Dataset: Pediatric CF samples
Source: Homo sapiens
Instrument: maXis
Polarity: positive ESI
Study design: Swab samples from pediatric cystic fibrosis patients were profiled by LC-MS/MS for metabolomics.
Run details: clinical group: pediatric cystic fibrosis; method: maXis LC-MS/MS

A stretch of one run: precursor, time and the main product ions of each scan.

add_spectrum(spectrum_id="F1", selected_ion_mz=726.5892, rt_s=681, mzs=[159.1112, 262.2503, 263.2573, 283.2637, 284.2640, 289.1444, 295.2497, 389.2398, 415.2104, 417.2180, 443.3658, 471.2714, 506.3396, 547.5229, 709.5892, 723.5775, 724.5686, 726.5936], intensities=[4, 16, 5, 4, 7, 6, 4, 4, 4, 7, 4, 7, 5, 6, 6, 16, 9, 100])

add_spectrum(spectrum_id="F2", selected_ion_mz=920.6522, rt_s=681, mzs=[115.0729, 157.1199, 175.1308, 176.1364, 233.1711, 331.2176, 349.2434, 389.2482, 407.2967, 465.3392, 484.3452, 505.3354, 563.3805, 621.4058, 916.6171, 916.6828, 917.1128, 917.6500], intensities=[40, 41, 100, 29, 94, 36, 29, 29, 78, 31, 28, 32, 34, 38, 47, 33, 27, 30])

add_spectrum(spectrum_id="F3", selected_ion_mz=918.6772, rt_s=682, mzs=[115.0721, 117.0933, 157.1245, 175.1324, 215.1653, 233.1762, 291.2119, 407.2980, 447.3110, 599.4203, 737.4943, 853.5864, 914.6293, 915.1515, 915.6627, 915.7397, 916.6409, 917.1158], intensities=[31, 33, 49, 79, 59, 44, 31, 38, 26, 31, 25, 41, 27, 28, 32, 25, 72, 100])

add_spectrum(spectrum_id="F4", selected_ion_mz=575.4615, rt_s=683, mzs=[123.0767, 135.1188, 227.2016, 228.2074, 233.1258, 261.1035, 261.1429, 262.1191, 319.2241, 320.2292, 321.2393, 337.1002, 338.1121, 365.1327, 366.1331, 417.3289, 573.4422, 575.4612], intensities=[10, 9, 23, 28, 9, 14, 23, 15, 59, 23, 9, 16, 12, 30, 11, 12, 29, 100])

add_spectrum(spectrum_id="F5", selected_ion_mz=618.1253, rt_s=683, mzs=[115.0758, 166.1280, 175.1323, 215.1499, 227.2004, 228.2010, 233.1724, 283.2633, 284.2628, 309.2737, 311.2948, 389.2537, 409.3758, 447.2888, 505.3343, 563.3718, 615.4510, 616.4596], intensities=[6, 7, 32, 9, 100, 8, 21, 17, 8, 11, 7, 8, 8, 15, 8, 8, 7, 10])

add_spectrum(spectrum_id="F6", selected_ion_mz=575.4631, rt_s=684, mzs=[125.0950, 227.1999, 227.2326, 261.1068, 262.2516, 263.1576, 275.1544, 283.2619, 290.1791, 301.2151, 317.2085, 319.2248, 321.2245, 337.1049, 365.1361, 390.2190, 573.4462, 575.4589], intensities=[6, 100, 6, 16, 6, 6, 6, 24, 8, 6, 9, 43, 7, 28, 30, 6, 13, 85])

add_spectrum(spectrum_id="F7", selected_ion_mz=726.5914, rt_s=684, mzs=[100.0503, 163.0997, 191.2222, 205.1169, 216.9199, 262.2555, 281.2717, 283.2657, 284.2761, 305.2057, 321.2663, 355.2262, 365.1377, 417.1980, 458.7971, 723.5707, 724.5666, 726.5891], intensities=[5, 5, 5, 4, 6, 8, 4, 6, 5, 4, 5, 4, 6, 4, 4, 10, 8, 100])

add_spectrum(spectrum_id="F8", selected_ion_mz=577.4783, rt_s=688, mzs=[125.0220, 183.1039, 227.1982, 228.2022, 230.2037, 261.1057, 269.2429, 291.1925, 319.2248, 320.2239, 321.2412, 337.0975, 365.1344, 366.1458, 575.3676, 575.4606, 575.5286, 577.4789], intensities=[5, 4, 67, 9, 3, 6, 5, 4, 23, 10, 6, 6, 4, 4, 5, 60, 3, 100])

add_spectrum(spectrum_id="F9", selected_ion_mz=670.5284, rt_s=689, mzs=[298.2786, 309.2851, 324.2567, 325.1996, 331.2185, 365.1353, 467.8023, 487.8178, 599.4625, 599.5754, 600.4683, 601.4664, 647.4688, 655.5552, 667.5610, 668.4701, 668.5569, 670.5283], intensities=[16, 19, 15, 22, 13, 31, 14, 15, 83, 14, 58, 19, 14, 13, 19, 14, 15, 100])

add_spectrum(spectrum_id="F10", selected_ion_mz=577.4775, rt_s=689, mzs=[121.1029, 167.1072, 181.0809, 227.2005, 228.2052, 229.2105, 243.0950, 261.1073, 262.1112, 319.2238, 320.2235, 321.2398, 322.2379, 337.1073, 365.1289, 575.4168, 575.4637, 577.4769], intensities=[7, 11, 6, 88, 18, 6, 6, 8, 6, 46, 10, 16, 7, 14, 6, 18, 72, 100])

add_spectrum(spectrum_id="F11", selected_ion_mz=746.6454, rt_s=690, mzs=[117.0876, 184.0717, 309.2783, 310.2819, 447.2867, 468.8112, 496.3336, 525.3527, 554.3663, 563.3638, 577.4733, 583.3873, 612.3983, 743.5174, 743.5996, 744.5102, 744.8495, 746.6522], intensities=[11, 12, 100, 22, 9, 13, 11, 14, 12, 16, 12, 13, 12, 13, 12, 16, 22, 11])

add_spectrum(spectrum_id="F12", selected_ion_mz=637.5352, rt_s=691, mzs=[95.0831, 151.1054, 225.1166, 283.2674, 284.2661, 285.2641, 325.1983, 328.2355, 329.2064, 337.1013, 343.2101, 365.1439, 589.3374, 634.4586, 634.5117, 634.5532, 635.5212, 637.5336], intensities=[1, 1, 1, 2, 3, 2, 4, 1, 1, 2, 1, 1, 1, 1, 3, 1, 9, 100])

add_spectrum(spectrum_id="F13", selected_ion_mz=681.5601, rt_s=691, mzs=[153.0903, 183.1003, 223.1296, 279.1593, 283.2612, 284.2650, 285.2677, 297.1716, 337.1026, 338.1061, 343.2238, 361.2325, 365.1336, 366.1393, 367.1397, 401.2290, 679.5384, 681.5627], intensities=[7, 5, 4, 5, 4, 4, 4, 5, 54, 14, 4, 6, 100, 35, 5, 11, 10, 96])

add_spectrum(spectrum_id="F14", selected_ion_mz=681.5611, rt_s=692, mzs=[251.1639, 267.1550, 279.1534, 283.2604, 284.2633, 297.1727, 337.1041, 338.1068, 361.2334, 362.2424, 365.1342, 366.1378, 367.1344, 401.2278, 678.5259, 679.5388, 681.5627], intensities=[2, 2, 4, 3, 4, 4, 37, 8, 3, 2, 100, 25, 3, 7, 4, 8, 64])

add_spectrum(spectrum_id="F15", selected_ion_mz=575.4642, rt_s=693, mzs=[119.0864, 133.1212, 193.1928, 216.9184, 227.1998, 228.2056, 261.1110, 292.1955, 319.2243, 321.2364, 337.1014, 338.1099, 355.3124, 365.1374, 517.3641, 573.4150, 573.4520, 575.4608], intensities=[6, 6, 6, 6, 100, 30, 22, 8, 17, 10, 34, 5, 7, 9, 6, 8, 8, 31])

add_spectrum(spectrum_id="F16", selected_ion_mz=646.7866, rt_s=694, mzs=[117.0939, 157.1230, 175.1348, 233.0749, 233.1723, 244.1645, 291.2114, 337.1024, 387.2303, 389.2479, 445.2805, 447.2916, 505.3376, 563.3751, 619.4025, 621.4154, 643.4755, 644.4759], intensities=[25, 15, 13, 12, 23, 12, 22, 100, 15, 25, 17, 35, 17, 12, 16, 34, 20, 12])

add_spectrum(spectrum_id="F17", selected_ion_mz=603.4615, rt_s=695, mzs=[133.1002, 218.9162, 255.2085, 261.1071, 261.1596, 262.2565, 284.2672, 289.1660, 297.2827, 319.1876, 319.2304, 320.1885, 365.1323, 366.1457, 393.1766, 600.4638, 601.4478, 603.4593], intensities=[7, 7, 7, 6, 7, 9, 11, 7, 17, 100, 15, 19, 17, 15, 7, 11, 22, 40])

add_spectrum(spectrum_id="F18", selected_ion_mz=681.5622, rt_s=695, mzs=[227.1962, 284.2630, 297.1688, 337.1035, 338.1076, 343.2264, 365.1360, 366.1383, 367.1414, 401.2301, 679.5514, 681.5634], intensities=[2, 3, 2, 50, 9, 3, 100, 28, 3, 4, 7, 62])

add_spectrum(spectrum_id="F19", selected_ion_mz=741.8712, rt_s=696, mzs=[115.0772, 117.0895, 157.1216, 175.1319, 186.1212, 215.1611, 233.1750, 244.1670, 273.1869, 291.2187, 389.2503, 438.2879, 447.2924, 467.3106, 505.3329, 563.3752, 679.4569, 739.6033], intensities=[26, 84, 38, 73, 35, 31, 100, 29, 29, 30, 57, 32, 49, 33, 48, 57, 34, 49])

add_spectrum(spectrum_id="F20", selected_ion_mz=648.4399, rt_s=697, mzs=[117.0895, 215.1431, 283.2620, 291.2144, 337.1033, 338.1039, 380.2401, 409.2652, 437.2842, 438.2851, 445.2715, 447.2924, 563.3699, 619.3859, 621.4211, 645.4753, 646.4678, 648.4445], intensities=[4, 3, 3, 4, 100, 10, 3, 3, 3, 3, 3, 4, 4, 3, 6, 7, 5, 20])

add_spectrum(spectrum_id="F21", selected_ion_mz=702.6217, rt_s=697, mzs=[125.1332, 164.0784, 223.0578, 240.1500, 269.2456, 297.0790, 309.2779, 310.2746, 311.2922, 312.3012, 365.1312, 410.7637, 415.2442, 526.4316, 648.1299, 699.4967, 699.5503, 700.4761], intensities=[5, 6, 5, 5, 9, 5, 100, 19, 12, 10, 24, 5, 12, 8, 7, 5, 9, 10])

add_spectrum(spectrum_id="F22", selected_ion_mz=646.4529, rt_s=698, mzs=[115.0749, 117.0908, 157.1164, 175.1308, 233.1764, 283.2616, 291.2133, 337.1027, 380.2339, 389.2453, 409.2645, 447.2910, 505.3326, 561.3586, 563.3752, 619.4008, 621.4199, 643.4546], intensities=[44, 58, 31, 57, 100, 31, 47, 60, 33, 49, 28, 76, 52, 30, 71, 33, 61, 40])

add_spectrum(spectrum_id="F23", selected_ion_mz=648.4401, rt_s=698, mzs=[117.0915, 175.1292, 283.2667, 337.1029, 338.1067, 389.2553, 409.2571, 438.2881, 447.2885, 496.8338, 505.3345, 506.3309, 561.3517, 563.3736, 621.4279, 645.4724, 646.4668, 648.4442], intensities=[4, 7, 5, 100, 15, 7, 4, 7, 8, 3, 4, 4, 4, 10, 3, 14, 6, 20])

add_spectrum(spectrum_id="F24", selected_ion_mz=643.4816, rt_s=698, mzs=[115.0733, 117.0898, 157.1217, 175.1316, 186.1233, 233.1733, 243.1572, 291.2113, 349.2589, 445.2757, 447.2938, 503.3132, 505.3336, 563.3736, 621.4279, 622.4307, 640.5458, 641.4799], intensities=[44, 100, 62, 51, 39, 77, 31, 29, 30, 32, 76, 31, 61, 31, 57, 30, 31, 31])

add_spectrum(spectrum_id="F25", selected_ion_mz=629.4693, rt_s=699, mzs=[195.1267, 283.2076, 283.2620, 284.2664, 291.1928, 315.1561, 317.1711, 318.1766, 319.1931, 345.2007, 380.2493, 447.2925, 506.3313, 563.3719, 621.4097, 626.4962, 627.4454, 629.4727], intensities=[3, 3, 100, 6, 4, 3, 40, 4, 5, 4, 3, 3, 4, 4, 4, 12, 5, 19])

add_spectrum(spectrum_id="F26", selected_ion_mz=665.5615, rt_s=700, mzs=[95.1012, 227.1998, 270.2437, 291.1981, 301.2085, 312.2906, 325.1835, 343.2207, 365.1335, 385.2442, 427.2589, 441.2973, 599.4573, 600.4525, 663.4155, 663.4554, 663.5519, 665.5628], intensities=[7, 13, 6, 6, 8, 6, 6, 13, 11, 6, 6, 7, 33, 18, 6, 9, 100, 66])

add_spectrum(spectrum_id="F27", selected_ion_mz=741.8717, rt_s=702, mzs=[117.0919, 157.1211, 175.1341, 233.1734, 291.2149, 302.2037, 389.2491, 409.2679, 411.3660, 447.2863, 467.3065, 467.8055, 505.3318, 563.3747, 621.4153, 679.4625, 737.5005, 739.5970], intensities=[61, 30, 55, 100, 33, 27, 35, 29, 24, 43, 32, 26, 36, 28, 37, 34, 35, 48])

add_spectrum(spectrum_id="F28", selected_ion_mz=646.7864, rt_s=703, mzs=[115.0760, 117.0910, 157.1206, 175.1317, 186.1214, 215.1444, 233.1737, 244.1638, 273.1825, 337.1031, 380.2424, 389.2479, 409.2649, 447.2896, 505.3348, 563.3727, 621.4167, 622.4263], intensities=[33, 87, 36, 80, 54, 38, 82, 31, 36, 69, 28, 79, 35, 100, 100, 70, 65, 27])

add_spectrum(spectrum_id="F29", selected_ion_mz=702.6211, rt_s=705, mzs=[158.0855, 197.0815, 199.1302, 202.1724, 211.1083, 269.2451, 309.2772, 310.2810, 311.2920, 365.1361, 379.2431, 419.2344, 645.3627, 648.1006, 648.4452, 699.4709, 699.5388, 700.5322], intensities=[6, 6, 5, 6, 5, 6, 100, 32, 20, 25, 6, 5, 10, 8, 13, 6, 15, 9])

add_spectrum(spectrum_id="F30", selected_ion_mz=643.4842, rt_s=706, mzs=[115.0761, 117.0907, 157.1217, 175.1314, 186.1237, 215.1454, 233.1742, 273.1902, 291.2148, 313.1971, 389.2487, 409.2628, 438.2912, 447.2932, 448.2932, 505.3330, 563.3754, 621.4165], intensities=[26, 76, 18, 74, 19, 18, 100, 18, 33, 25, 53, 18, 26, 88, 18, 69, 59, 43])

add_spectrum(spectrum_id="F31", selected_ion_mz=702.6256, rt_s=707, mzs=[182.2038, 223.0615, 226.9492, 281.2457, 309.2753, 310.2772, 311.2915, 312.2929, 365.1332, 401.2220, 411.3748, 415.2240, 632.5011, 645.3622, 699.4803, 699.5886, 700.5134, 700.5632], intensities=[6, 8, 11, 10, 100, 28, 47, 7, 23, 10, 6, 6, 11, 8, 11, 9, 9, 12])

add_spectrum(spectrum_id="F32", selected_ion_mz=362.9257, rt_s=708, mzs=[90.9691, 105.0317, 106.0356, 159.9676, 163.0733, 163.1301, 164.0757, 165.0869, 205.0929, 226.9561, 243.1017, 305.2072, 341.9929, 345.2610, 361.1735, 361.3407], intensities=[11, 83, 10, 8, 100, 10, 16, 15, 15, 10, 44, 7, 9, 10, 17, 10])

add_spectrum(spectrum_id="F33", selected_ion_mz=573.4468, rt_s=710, mzs=[171.1125, 227.2000, 232.9784, 233.1147, 261.1044, 263.1517, 282.2520, 283.2628, 291.1920, 311.3000, 313.2411, 337.1013, 338.1040, 365.1439, 377.3351, 553.4944, 571.4377, 573.4489], intensities=[6, 100, 5, 13, 7, 6, 4, 13, 21, 12, 5, 18, 5, 7, 5, 4, 10, 9])

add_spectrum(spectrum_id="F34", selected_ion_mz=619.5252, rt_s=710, mzs=[109.0977, 111.1176, 162.1343, 209.1146, 220.1799, 227.1977, 228.1982, 269.2429, 279.2243, 295.2079, 307.1812, 311.2965, 319.1901, 544.4654, 616.4831, 617.4529, 617.4990, 619.5232], intensities=[6, 7, 7, 13, 6, 35, 7, 9, 6, 7, 8, 7, 10, 6, 7, 13, 17, 100])

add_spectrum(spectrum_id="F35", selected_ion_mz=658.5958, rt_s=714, mzs=[133.0874, 159.0273, 183.1059, 190.0170, 191.1833, 207.0989, 265.2470, 309.2762, 310.2811, 311.2927, 311.3329, 338.1118, 339.3236, 345.2176, 349.1855, 403.2392, 490.2031, 655.4962], intensities=[4, 4, 4, 4, 6, 3, 3, 100, 23, 29, 4, 7, 3, 8, 4, 7, 5, 3])

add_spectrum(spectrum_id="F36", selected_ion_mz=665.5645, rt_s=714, mzs=[118.0944, 158.9625, 163.1096, 171.0681, 215.1616, 226.9482, 311.2914, 325.1951, 351.1714, 365.1323, 385.2509, 438.7910, 445.2704, 504.3184, 605.4797, 662.5010, 663.5506, 665.5597], intensities=[5, 5, 8, 4, 4, 3, 4, 6, 5, 5, 4, 3, 4, 5, 6, 4, 100, 62])

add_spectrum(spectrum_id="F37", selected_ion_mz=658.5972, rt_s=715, mzs=[101.0596, 113.0646, 159.1316, 202.9862, 203.1015, 233.1711, 309.2758, 309.3258, 310.2817, 311.2910, 319.1800, 345.1937, 351.1465, 372.2668, 395.2418, 402.3417, 403.2408, 404.2439], intensities=[6, 7, 6, 7, 6, 7, 100, 6, 29, 60, 7, 13, 6, 7, 6, 7, 7, 7])

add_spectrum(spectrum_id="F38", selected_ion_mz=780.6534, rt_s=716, mzs=[133.0875, 175.1299, 233.1511, 253.0814, 255.2306, 256.2340, 281.2488, 283.2678, 297.2824, 299.2531, 324.1843, 481.3239, 639.4882, 679.4717, 777.5707, 778.0033, 778.5538, 778.6700], intensities=[11, 15, 10, 10, 100, 21, 12, 26, 20, 14, 10, 10, 10, 10, 11, 10, 10, 17])

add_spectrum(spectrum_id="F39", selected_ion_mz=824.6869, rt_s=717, mzs=[133.0983, 173.1291, 179.1377, 205.1215, 215.1802, 255.2305, 256.2282, 269.2509, 297.2825, 365.1366, 467.3144, 690.5577, 764.6248, 803.8959, 822.2291, 822.6441, 822.6979, 824.6864], intensities=[9, 15, 8, 10, 9, 100, 31, 10, 10, 13, 8, 9, 10, 10, 18, 9, 13, 18])

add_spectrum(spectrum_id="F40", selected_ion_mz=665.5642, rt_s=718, mzs=[115.0730, 117.0891, 183.1055, 205.1307, 233.1745, 325.1997, 365.1348, 371.2405, 385.2298, 437.3435, 448.3046, 503.3183, 506.3323, 619.3972, 621.4157, 662.5108, 663.5484, 665.5658], intensities=[12, 10, 7, 6, 6, 5, 11, 7, 9, 5, 8, 5, 7, 9, 9, 7, 100, 68])

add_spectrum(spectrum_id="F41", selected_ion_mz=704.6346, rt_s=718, mzs=[195.0944, 216.0927, 309.2769, 310.2811, 311.2938, 312.3042, 352.2886, 353.3477, 365.0862, 365.1345, 366.1328, 366.1922, 380.7380, 393.3755, 447.3858, 648.4549, 701.5066, 701.5699], intensities=[4, 4, 39, 5, 29, 6, 4, 5, 4, 100, 9, 5, 4, 5, 4, 5, 8, 3])

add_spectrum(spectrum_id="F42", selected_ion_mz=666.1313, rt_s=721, mzs=[117.0906, 175.1333, 226.9495, 233.1747, 337.1030, 365.1334, 380.2441, 387.2336, 408.7538, 447.2896, 496.3241, 505.3333, 554.3646, 561.3543, 563.3777, 663.4606, 663.5555, 664.5535], intensities=[14, 30, 26, 31, 20, 44, 21, 28, 14, 12, 14, 21, 15, 17, 16, 14, 100, 92])

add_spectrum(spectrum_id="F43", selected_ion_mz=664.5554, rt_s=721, mzs=[115.0726, 117.0883, 175.1333, 195.1613, 214.1406, 233.1740, 235.1530, 291.2151, 311.2946, 331.2168, 365.1330, 370.7316, 409.7694, 445.2729, 505.3323, 563.3588, 661.4606, 664.5510], intensities=[25, 22, 21, 17, 29, 43, 17, 23, 29, 18, 31, 25, 17, 23, 27, 20, 18, 100])

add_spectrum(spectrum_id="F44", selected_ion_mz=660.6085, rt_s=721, mzs=[117.0968, 157.1196, 175.1355, 233.1815, 267.1264, 269.2469, 309.2769, 310.2782, 311.2898, 312.2929, 347.2197, 365.1224, 387.2313, 445.2773, 447.2991, 564.3719, 619.3875, 658.4925], intensities=[10, 7, 15, 12, 7, 8, 100, 40, 45, 8, 8, 8, 8, 7, 7, 8, 13, 7])

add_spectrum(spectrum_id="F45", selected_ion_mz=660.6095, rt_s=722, mzs=[115.0752, 135.1213, 175.1310, 233.1730, 284.2597, 291.2141, 309.2783, 310.2883, 311.2924, 312.2988, 337.1017, 361.2415, 388.2369, 445.2730, 504.3155, 505.3332, 561.3591, 658.7970], intensities=[10, 8, 8, 21, 10, 10, 100, 31, 65, 27, 9, 9, 8, 11, 15, 14, 23, 9])

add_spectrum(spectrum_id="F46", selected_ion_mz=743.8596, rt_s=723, mzs=[115.0749, 117.0899, 157.1227, 175.1292, 186.1241, 215.1628, 233.1726, 244.1671, 302.2095, 389.2502, 447.2884, 467.3096, 505.3310, 563.3748, 621.4234, 679.4487, 738.5020, 741.5806], intensities=[48, 67, 50, 53, 51, 56, 68, 28, 32, 44, 36, 58, 41, 36, 39, 37, 33, 100])

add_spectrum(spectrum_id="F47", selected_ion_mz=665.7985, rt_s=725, mzs=[115.0759, 117.0908, 157.1240, 175.1327, 233.1737, 365.1346, 387.2286, 389.2436, 438.2896, 438.7846, 447.2866, 448.2896, 503.3136, 505.3356, 561.3596, 563.3705, 621.4258, 663.5554], intensities=[22, 40, 26, 36, 22, 26, 21, 17, 23, 23, 29, 27, 18, 45, 21, 25, 45, 100])

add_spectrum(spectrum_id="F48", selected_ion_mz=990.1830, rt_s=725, mzs=[115.0728, 117.0888, 175.1353, 186.1239, 233.1722, 244.1640, 302.7007, 387.2994, 534.3992, 619.4070, 621.4165, 679.4537, 737.4992, 986.7194, 987.2162, 987.7028, 988.2330, 990.1776], intensities=[17, 13, 16, 16, 17, 18, 12, 12, 12, 14, 11, 12, 15, 16, 53, 100, 28, 66])

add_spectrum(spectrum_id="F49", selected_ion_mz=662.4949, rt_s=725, mzs=[115.0763, 157.1186, 175.1321, 186.1215, 214.1361, 233.1768, 291.2155, 309.2791, 311.2923, 312.2961, 389.2503, 445.2841, 447.2896, 503.3260, 505.3300, 561.3521, 563.3692, 621.4169], intensities=[35, 49, 47, 36, 23, 49, 35, 36, 100, 19, 42, 23, 18, 19, 62, 18, 31, 31])

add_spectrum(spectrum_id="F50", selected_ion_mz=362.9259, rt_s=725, mzs=[93.0596, 105.0145, 105.0350, 121.0740, 158.9614, 163.0549, 163.0755, 163.1397, 164.0773, 174.1405, 226.9481, 243.0986, 295.0310, 319.1549, 360.2431, 361.1868], intensities=[10, 5, 39, 9, 24, 5, 100, 8, 36, 6, 11, 30, 9, 6, 6, 12])

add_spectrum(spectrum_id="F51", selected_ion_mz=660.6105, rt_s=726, mzs=[117.0926, 157.1204, 233.1756, 309.2779, 310.2788, 311.2907, 312.2992, 333.2105, 389.2426, 445.2764, 447.2920, 495.3136, 503.3185, 505.3380, 563.3782, 621.4080, 657.4393, 657.5020], intensities=[9, 16, 9, 100, 10, 77, 22, 9, 9, 12, 21, 10, 10, 16, 18, 11, 10, 13])

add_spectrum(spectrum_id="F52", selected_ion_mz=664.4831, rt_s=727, mzs=[115.0759, 117.0903, 157.1218, 175.1330, 186.1225, 233.1730, 291.2190, 311.3016, 312.2963, 387.2378, 389.2493, 445.2721, 447.2978, 505.3322, 563.3760, 564.3887, 621.4093, 622.4230], intensities=[41, 73, 35, 92, 29, 100, 29, 22, 24, 27, 36, 33, 85, 45, 33, 26, 28, 23])

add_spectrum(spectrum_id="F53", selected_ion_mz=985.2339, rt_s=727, mzs=[99.0777, 117.0923, 157.1252, 159.1346, 175.1333, 233.1748, 244.1678, 273.1922, 291.2174, 302.2103, 328.7583, 331.2245, 425.3136, 465.3471, 563.3868, 619.4000, 983.7190, 985.2242], intensities=[34, 100, 69, 43, 68, 58, 66, 57, 60, 52, 51, 32, 37, 46, 36, 38, 37, 49])

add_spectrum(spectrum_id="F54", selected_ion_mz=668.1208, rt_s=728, mzs=[175.1290, 233.1707, 244.1631, 365.1347, 371.2354, 389.2533, 390.2605, 409.2656, 409.7669, 438.2812, 445.2769, 447.2916, 505.3301, 506.3385, 563.3809, 665.5652, 666.5669, 668.1243], intensities=[42, 42, 29, 48, 33, 34, 33, 48, 33, 37, 44, 41, 53, 35, 48, 100, 40, 75])

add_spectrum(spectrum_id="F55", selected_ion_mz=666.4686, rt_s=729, mzs=[115.0748, 117.0907, 157.1208, 175.1328, 215.1427, 233.1726, 365.1374, 380.2440, 389.2502, 445.2789, 447.2883, 503.3183, 505.3334, 563.3727, 564.3744, 621.4164, 663.5486, 664.5571], intensities=[41, 98, 34, 75, 26, 87, 38, 26, 69, 30, 100, 26, 78, 49, 24, 45, 99, 58])

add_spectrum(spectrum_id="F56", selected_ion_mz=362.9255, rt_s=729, mzs=[105.0328, 106.0401, 158.9769, 163.0731, 164.0749, 164.9197, 226.9497, 243.0972, 280.1512, 305.1383, 360.7356], intensities=[85, 34, 8, 100, 18, 10, 11, 40, 10, 8, 5])

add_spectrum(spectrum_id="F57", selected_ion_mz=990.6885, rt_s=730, mzs=[117.0902, 157.1228, 175.1317, 215.1429, 233.1735, 273.1873, 389.2485, 505.3324, 534.3752, 563.3870, 621.4215, 737.5142, 987.2055, 987.7125, 988.2073, 988.7120, 989.1752, 990.6888], intensities=[24, 17, 26, 26, 23, 19, 15, 20, 17, 21, 17, 17, 74, 100, 62, 46, 26, 93])

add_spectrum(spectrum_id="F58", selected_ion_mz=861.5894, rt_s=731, mzs=[175.1321, 190.0174, 313.1946, 337.1014, 380.2408, 409.2592, 437.7849, 496.3234, 583.9169, 621.4181, 642.4557, 679.4521, 792.5938, 793.6024, 794.5895, 795.5998, 859.7020, 861.5904], intensities=[9, 10, 10, 23, 9, 8, 8, 18, 9, 8, 9, 14, 100, 62, 31, 8, 8, 21])

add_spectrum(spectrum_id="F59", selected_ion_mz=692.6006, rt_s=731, mzs=[166.0978, 219.1759, 255.2310, 256.2338, 283.2621, 284.2660, 297.2719, 309.2737, 311.2903, 315.2998, 495.3302, 532.8474, 557.4528, 667.4507, 667.7858, 668.1037, 668.4589, 690.5325], intensities=[7, 6, 100, 11, 33, 11, 13, 6, 15, 6, 6, 8, 7, 8, 15, 9, 7, 8])

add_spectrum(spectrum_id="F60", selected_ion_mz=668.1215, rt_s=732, mzs=[157.1226, 175.1341, 186.1248, 215.1416, 233.1734, 313.1963, 365.1358, 389.2519, 409.2589, 438.2835, 438.7859, 447.2945, 505.3359, 563.3701, 564.3803, 621.4278, 665.5656, 668.1212], intensities=[29, 40, 29, 30, 37, 21, 22, 33, 33, 30, 25, 57, 34, 40, 26, 29, 44, 100])
